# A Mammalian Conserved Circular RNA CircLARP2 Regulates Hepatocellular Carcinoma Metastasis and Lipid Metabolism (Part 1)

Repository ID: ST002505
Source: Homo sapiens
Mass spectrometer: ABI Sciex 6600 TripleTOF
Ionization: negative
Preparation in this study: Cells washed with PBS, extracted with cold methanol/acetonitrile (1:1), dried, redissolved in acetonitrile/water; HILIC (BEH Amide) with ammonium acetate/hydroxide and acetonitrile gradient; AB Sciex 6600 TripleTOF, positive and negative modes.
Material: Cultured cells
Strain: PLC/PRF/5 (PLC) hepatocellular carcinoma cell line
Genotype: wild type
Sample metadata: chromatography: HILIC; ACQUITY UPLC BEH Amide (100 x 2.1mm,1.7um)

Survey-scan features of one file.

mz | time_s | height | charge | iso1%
901.583 | 194 | 4.5e3 | 1 | 42
943.497 | 194 | 3.7e3 | 1 | 53
945.524 | 194 | 3.4e3 | - | -
806.493 | 194 | 1.7e3 | - | -
837.550 | 194 | 1.7e3 | - | -
731.492 | 194 | 1.6e3 | - | -
946.516 | 194 | 1.4e3 | 1 | 76
811.528 | 194 | 1.1e3 | - | -
881.524 | 195 | 6.2e3 | - | -
596.398 | 195 | 4.3e3 | 1 | 36
412.281 | 195 | 3.0e3 | - | -
845.523 | 195 | 2.0e3 | - | -
383.323 | 195 | 1.9e3 | - | -
784.510 | 195 | 1.4e3 | - | -
277.154 | 195 | 1.4e3 | - | -
915.469 | 195 | 8.9e2 | - | -
855.496 | 196 | 3.8e3 | 1 | 53
832.511 | 196 | 2.5e3 | - | -
374.173 | 196 | 1.9e3 | 1 | 24
591.359 | 196 | 1.8e3 | - | -
782.496 | 196 | 1.1e3 | 1 | 56
747.494 | 196 | 1.0e3 | - | -
703.461 | 196 | 9.0e2 | - | -
450.259 | 196 | 2.3e3 | 1 | 30
919.505 | 196 | 2.1e3 | 1 | 60
312.089 | 196 | 1.5e3 | - | -
697.360 | 196 | 1.2e3 | - | -
381.314 | 196 | 8.8e2 | - | -
140.982 | 196 | 8.6e2 | - | -
758.497 | 197 | 3.3e3 | 1 | 52
164.071 | 197 | 2.7e3 | - | -
831.501 | 197 | 2.5e3 | - | -
333.110 | 197 | 2.4e3 | - | -
228.108 | 197 | 9.9e2 | - | -
130.088 | 197 | 8.5e2 | - | -
786.529 | 198 | 6.1e3 | 1 | 47
151.026 | 198 | 3.3e3 | - | -
158.118 | 198 | 1.6e3 | - | -
141.979 | 198 | 1.5e3 | - | -
301.158 | 198 | 1.1e3 | - | -
